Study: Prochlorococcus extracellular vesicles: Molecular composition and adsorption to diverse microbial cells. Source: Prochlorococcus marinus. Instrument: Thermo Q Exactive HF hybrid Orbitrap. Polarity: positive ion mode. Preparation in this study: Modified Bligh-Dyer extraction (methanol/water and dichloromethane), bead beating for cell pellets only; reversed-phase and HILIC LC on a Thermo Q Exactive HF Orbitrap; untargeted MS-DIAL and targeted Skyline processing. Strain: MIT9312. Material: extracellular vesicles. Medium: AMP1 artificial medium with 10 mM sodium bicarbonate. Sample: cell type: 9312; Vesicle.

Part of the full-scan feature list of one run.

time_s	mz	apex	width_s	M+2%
1212	98.072	3.4e6	781	-
1212	103.087	1.4e6	6	-
1212	119.082	9.9e5	5	-
1275	119.082	1.0e6	13	-
1290	212.095	4.1e6	24	-
1290	218.984	1.1e6	278	-
1290	236.077	7.5e5	24	-
1291	316.961	6.3e5	212	-
1298	357.934	2.1e6	191	-
1298	414.884	2.0e6	154	-
1308	114.092	9.4e5	774	-
1322	103.087	1.8e6	5	-
1322	119.082	1.5e6	5	-
1322	85.077	1.3e6	18	-
1322	101.071	1.3e6	529	-
1324	436.867	6.4e5	173	15
1352	214.090	1.8e6	132	-
1353	124.087	7.5e5	801	-
1369	140.082	1.1e6	532	-
1371	99.056	7.1e5	789	-
1386	242.999	1.2e6	48	-
1389	223.955	1.4e6	12	14
1389	163.033	1.2e6	19	-
1389	137.984	6.0e5	23	-
1390	262.907	2.7e6	13	-
1390	222.921	1.3e6	10	15
1390	122.007	1.2e6	36	17
1391	142.948	9.8e6	16	-
1391	183.975	5.7e6	16	-
1391	284.889	1.6e6	10	-
1391	244.903	1.1e6	10	14
1392	120.972	1.6e6	15	15
1392	306.871	1.4e6	10	-
1392	328.885	8.3e5	11	-
1392	203.956	5.9e5	16	-
1393	164.930	1.7e7	16	-
1393	328.853	6.1e5	10	-
1394	186.912	7.3e6	17	-
1394	186.944	3.7e6	17	14
1394	202.922	1.1e6	20	-
1394	350.867	6.0e5	11	-
1395	204.923	7.3e6	18	-
1395	310.913	1.7e6	20	-
1395	144.927	1.1e6	14	-
1396	130.958	1.7e6	6	-
1396	205.957	1.4e6	16	-
1396	161.999	1.1e6	16	-
1396	245.949	1.0e6	21	-
1396	268.893	7.1e5	20	-
1397	226.904	1.2e7	20	-
1397	266.897	7.9e6	23	-
1397	292.908	3.5e6	22	-
1397	226.936	3.4e6	20	14
1397	248.912	1.3e6	18	-
1397	562.860	1.3e6	25	-
1397	354.877	1.1e6	26	-
1397	308.886	6.1e5	16	-
1397	584.842	2.0e6	30	-
1397	464.844	1.6e6	34	-
1397	416.877	1.6e6	21	-
1397	270.894	1.4e6	19	-
1397	376.859	1.3e6	23	-
1397	119.082	9.0e5	6	-
1397	478.877	8.8e5	17	-
1397	332.894	8.2e5	16	-
1397	310.887	7.7e5	23	-
1397	394.895	6.8e5	15	-
1398	332.869	3.2e6	30	-
1398	358.880	2.1e6	23	16
1398	398.872	1.5e6	23	-
1398	606.824	1.3e6	22	-
1399	500.860	1.8e6	30	-
1399	690.806	1.6e6	28	-
1399	522.841	1.6e6	26	-
1399	544.824	1.4e6	38	-
1400	482.823	2.3e6	34	-
1400	460.841	2.2e6	29	-
1400	668.824	2.0e6	29	-
1400	438.859	1.6e6	26	-
1400	522.816	1.5e6	22	-
1400	774.789	9.1e5	31	-
1400	416.852	8.4e5	27	-
1400	570.810	7.3e5	34	-
1401	118.087	2.6e6	8	-
1401	588.788	1.2e6	43	-
1401	752.807	1.1e6	24	-
1401	716.734	8.4e5	27	-
1401	628.806	7.1e5	39	-
1401	504.836	5.9e5	21	-
1402	836.790	8.1e5	37	-
1402	858.771	7.4e5	33	-
1403	398.841	1.7e6	27	-
1404	130.958	2.5e6	8	-
1404	672.770	8.4e5	22	-
1404	111.092	6.1e5	4	-
1405	106.972	1.9e6	13	-
1405	438.833	6.2e5	32	-
1406	650.788	8.7e5	42	-
1409	106.972	2.7e6	4	-
1409	694.754	9.0e5	45	-
1410	130.958	2.7e6	6	-
1417	130.958	3.3e6	9	-
1418	83.061	2.5e6	4	-
1418	359.922	7.7e5	67	-
1419	514.834	1.1e6	59	-
1420	897.757	7.2e5	38	-
1420	827.742	6.5e5	23	-
1421	554.825	8.4e5	40	-
1423	845.757	1.1e6	49	-
1423	770.313	7.9e5	29	-
1424	826.740	4.7e6	55	-
1424	889.748	1.2e6	48	-
1424	885.296	9.9e5	44	-
1424	382.903	8.8e5	62	-
1424	421.870	6.3e5	52	-
1425	380.874	3.9e7	64	-
1425	592.803	1.1e7	59	-
1425	676.811	8.5e6	60	-
1425	698.766	5.4e6	57	-
1425	425.868	1.1e6	59	-
1425	382.878	8.8e5	61	-
1425	817.721	7.9e5	33	-
1425	541.819	7.1e5	19	-
1426	552.811	2.1e7	61	-
1426	698.794	6.6e6	60	-
1426	341.885	2.1e6	64	-
1426	711.757	2.0e6	39	-
1426	780.802	1.8e6	45	-
1426	791.794	1.6e6	44	-
1426	625.788	1.4e6	43	-
1426	802.781	1.3e6	39	-
1426	342.886	1.2e6	65	-
1426	729.793	1.2e6	29	-
1426	855.766	1.1e6	38	-
1426	740.784	1.1e6	23	-
1426	689.775	1.1e6	29	-
1426	709.784	9.7e5	45	-
1426	620.798	7.6e5	51	-
1426	615.814	7.0e5	53	-
1427	738.812	8.2e6	60	-
1427	844.775	2.5e6	56	-
1427	605.793	1.5e6	32	-
1427	320.904	1.1e6	69	-
1428	667.794	1.0e6	42	-
1428	594.805	7.8e5	50	-
1429	804.759	4.8e6	56	-
1429	130.958	3.4e6	10	-
1429	553.814	1.4e6	57	-
1429	169.949	1.1e6	68	-
1429	696.852	1.1e6	56	-
1429	751.775	1.0e6	38	-
1429	877.748	9.7e5	33	-
1429	822.743	9.0e5	53	-
1429	404.887	8.6e5	56	-
1429	790.323	6.4e5	21	-
1430	398.885	2.5e6	62	-
1430	793.766	1.2e6	48	-
1430	550.869	1.0e6	62	-
1430	890.709	7.2e5	38	-
1430	823.294	6.4e5	14	-
1430	857.739	6.3e5	41	-
1431	236.922	1.8e6	66	-
1432	212.936	9.2e6	69	-
1432	447.850	1.6e6	62	-
1432	403.886	1.4e6	63	-
1432	465.887	1.4e6	63	-
1432	572.851	8.0e5	48	-
1432	765.742	7.9e5	51	-
1432	253.932	7.2e5	69	-
1432	488.869	6.3e5	61	-
1432	831.812	2.7e6	43	-
1432	789.821	2.5e6	47	-
1432	833.785	1.6e6	43	-
1432	885.797	1.4e6	51	-
1432	843.305	1.2e6	40	-
1432	663.848	1.1e6	38	-
1432	298.922	8.4e5	68	-
1433	811.803	3.5e6	42	-
1433	747.830	2.5e6	46	-
1433	696.820	1.4e6	43	-
1433	687.802	9.5e5	19	-
1433	854.296	7.8e5	41	-
1433	593.807	7.8e5	59	-
1433	865.287	6.1e5	20	-
1433	634.819	5.9e5	31	-
1434	420.867	1.3e7	63	-
1434	508.847	1.0e7	62	-
1434	720.776	5.8e6	56	-
1434	842.803	4.4e6	46	-
1434	760.794	4.0e6	57	-
1434	769.812	2.9e6	37	-
1434	717.833	2.1e6	56	-
1434	678.773	1.8e6	39	-
1434	848.721	1.6e6	43	-
1434	749.803	1.3e6	35	-
1434	771.784	1.1e6	36	-
1434	731.755	8.4e5	38	-
1434	846.749	8.3e5	30	-
1434	888.708	7.5e5	54	-
1434	656.802	7.5e5	23	-
1435	402.882	2.4e7	65	-
1435	570.847	1.5e7	62	-
1435	764.739	7.4e6	56	-
1435	822.794	6.8e6	56	-
1435	782.775	5.0e6	56	-
1435	381.904	1.7e6	65	-
1435	844.724	1.3e6	50	-
1435	487.868	1.3e6	64	-
1435	762.766	1.0e6	30	-
1435	718.803	1.0e6	38	-
1435	835.758	9.9e5	38	-
1435	859.712	8.9e5	36	-
1435	554.815	6.1e5	11	-
1436	105.043	2.8e7	39	-
1436	130.958	3.4e6	36	-
1436	853.794	3.3e6	46	-
1436	147.998	2.8e6	58	-
1436	674.838	1.7e6	37	-
1436	813.775	1.3e6	45	-
1436	253.962	9.8e5	67	-
1436	656.834	6.6e5	58	-
1437	526.883	3.6e7	64	5
1437	632.847	2.1e7	62	-
1437	716.830	1.9e7	59	-
1437	610.865	1.9e7	63	5
1437	694.848	1.7e7	61	-
1437	800.812	1.5e7	59	4
1437	442.901	1.1e7	64	-
1437	778.830	1.1e7	59	-
1437	862.813	5.6e6	57	-
1437	209.972	5.3e6	67	-
1437	873.803	2.6e6	42	-
1437	864.783	2.3e6	44	-
1437	705.839	1.9e6	39	-
1437	104.009	1.8e6	40	-
1437	870.703	1.4e6	46	-
1437	784.744	9.3e5	38	-
1437	759.322	8.5e5	41	-
1438	340.882	5.4e7	65	-
1438	318.900	4.5e7	67	-
1438	296.918	3.7e7	68	-
1438	380.900	3.3e7	66	-
1438	208.938	3.0e7	69	-
1438	446.846	2.9e7	62	-
1438	486.839	2.5e7	62	-
1438	548.865	2.3e7	64	-
1438	252.928	2.3e7	68	-
1438	424.864	2.0e7	64	-
1438	464.883	2.0e7	64	-
1438	314.903	1.9e7	66	-
1438	486.865	1.8e7	64	-
1438	274.936	1.6e7	70	-
1438	358.918	1.5e7	67	-
1438	658.775	1.4e7	58	-
1438	654.830	1.3e7	61	-
1438	169.980	1.1e7	69	-
1438	592.829	9.4e6	60	-
1438	636.793	9.4e6	58	-
1438	354.895	9.1e6	64	-
1438	884.794	8.8e6	55	-
1438	614.811	8.2e6	59	-
1438	358.892	8.2e6	64	-
1438	530.829	8.2e6	60	-
1438	742.757	4.0e6	57	-
1438	235.921	3.0e6	67	-
1438	866.758	1.4e6	35	-
1438	815.748	1.3e6	41	-
1438	677.815	1.1e6	55	-
1438	795.739	1.0e6	47	-
1438	824.764	1.0e6	39	-
1438	718.834	9.5e5	58	-
1438	874.305	8.4e5	39	-
1438	832.314	7.4e5	31	-
1439	895.785	2.5e6	40	-
1439	837.730	1.7e6	45	-
1439	875.775	1.4e6	39	-
1439	868.730	6.3e5	31	-
1440	700.767	1.1e6	44	-
1440	186.957	8.1e5	66	-
1440	896.287	6.2e5	18	-
1440	805.760	5.9e5	46	-
1440	753.748	1.1e6	45	-
1440	801.314	1.1e6	35	-
1440	717.331	6.6e5	25	-
1441	106.972	4.1e6	34	-
1441	275.914	3.1e6	65	-
1441	106.046	1.3e6	38	-
1442	129.957	5.6e6	72	-
1442	758.821	3.7e6	47	-
1442	655.833	1.2e6	58	-
1442	634.852	1.1e6	53	-
1442	812.305	8.6e5	28	-
1442	170.950	7.9e5	70	-
1442	275.939	6.6e5	67	-
1443	168.946	8.1e7	70	-
1443	665.820	9.1e5	37	-
1443	593.832	7.9e5	58	-
1443	466.887	7.4e5	62	-
1443	721.779	6.2e5	51	-
1445	488.843	7.6e5	57	-
1445	621.856	7.3e5	23	-
1446	727.821	2.2e6	45	-
1446	643.838	9.3e5	32	-
1446	554.816	6.5e5	13	-
1447	381.878	1.6e6	64	-
1447	685.829	1.4e6	43	-
1447	699.799	7.6e5	46	-
1448	128.954	4.8e8	72	-
1448	234.918	1.2e8	68	-
1448	274.910	1.1e8	67	-
1448	302.905	2.4e6	68	-
1448	248.931	1.5e6	68	-
1448	408.869	1.5e6	66	-
1448	342.898	1.3e6	67	-
1448	487.843	1.3e6	60	-
1448	448.864	1.1e6	63	-
1448	707.811	1.0e6	45	-
1448	637.797	7.3e5	57	-
1448	773.758	7.2e5	40	-
1448	866.724	6.6e5	44	-
1448	886.762	8.9e5	42	-
1450	276.914	1.7e6	66	-
1450	236.933	1.6e6	70	-
1452	106.972	3.3e6	21	-
1452	185.115	8.4e5	72	-
1452	426.868	7.6e5	55	-
1457	746.798	6.1e5	13	-
1457	892.781	1.1e6	17	-
1457	682.826	9.0e5	10	-
1458	819.790	1.0e6	20	-
1458	719.743	6.6e5	21	-
1459	861.781	1.3e6	20	-
1459	872.772	7.5e5	17	-
1459	841.771	7.2e5	16	-
1459	713.826	6.0e5	12	-
1460	780.713	2.0e6	18	-
1460	714.738	1.6e6	13	-
1460	808.799	1.5e6	20	-
1460	820.733	1.5e6	13	-
1460	724.816	1.1e6	13	-
1460	735.808	9.4e5	14	-
1460	845.716	9.2e5	15	-
1460	777.799	8.2e5	19	-
1460	788.790	8.2e5	10	-
1460	881.791	7.0e5	14	-
1460	856.708	6.1e5	12	-
1460	768.780	6.0e5	13	-
1461	850.790	1.5e6	18	-
1461	839.801	1.0e6	17	-
1461	755.818	9.0e5	13	-
1461	830.781	7.4e5	21	-
1461	860.748	7.1e5	13	-
1462	766.808	1.1e6	14	-
1463	94.046	1.2e6	95	-
1463	858.776	9.7e5	15	-
1463	797.808	8.1e5	17	-
1463	785.785	6.1e5	7	-
1463	834.725	6.1e5	18	-
1464	502.813	6.8e6	15	9
1464	568.784	6.6e6	14	8
1464	648.821	6.0e6	12	11
1464	732.803	5.1e6	13	9
1464	710.822	4.6e6	13	11
1464	816.786	4.5e6	13	-
1464	674.749	4.1e6	17	-
1464	608.776	3.7e6	13	-
1464	794.804	2.7e6	13	-
1464	546.803	2.6e6	15	-
1464	692.785	2.5e6	13	-
1464	714.769	2.1e6	13	-
1464	652.767	2.1e6	18	-
1464	754.785	2.1e6	13	-
1464	838.767	1.8e6	13	-
1464	736.749	1.7e6	12	-
1464	758.732	1.4e6	13	-
1464	798.750	1.2e6	14	-
1464	842.714	1.1e6	13	-
1464	878.787	1.1e6	14	-
1464	776.767	1.0e6	13	-
1464	774.793	9.1e5	9	-
1465	670.803	4.4e6	13	-
1465	436.841	4.2e6	12	-
1465	586.821	3.9e6	13	-
1465	630.785	2.2e6	17	-
1465	356.856	1.6e7	11	6
1465	396.848	1.4e7	12	-
1465	542.857	1.1e7	11	10
1465	462.820	8.0e6	13	7
1465	564.839	6.7e6	13	9
1465	418.856	6.1e6	11	-
1465	480.857	5.7e6	11	9
1465	440.838	5.0e6	12	-
1465	626.839	5.0e6	13	11
1465	330.876	5.0e6	11	-
1465	502.838	5.0e6	13	12
1465	458.875	3.5e6	10	-
1465	524.821	3.0e6	13	-
1465	608.803	2.3e6	14	-
1465	690.722	2.1e6	5	-
1465	668.741	1.7e6	5	-
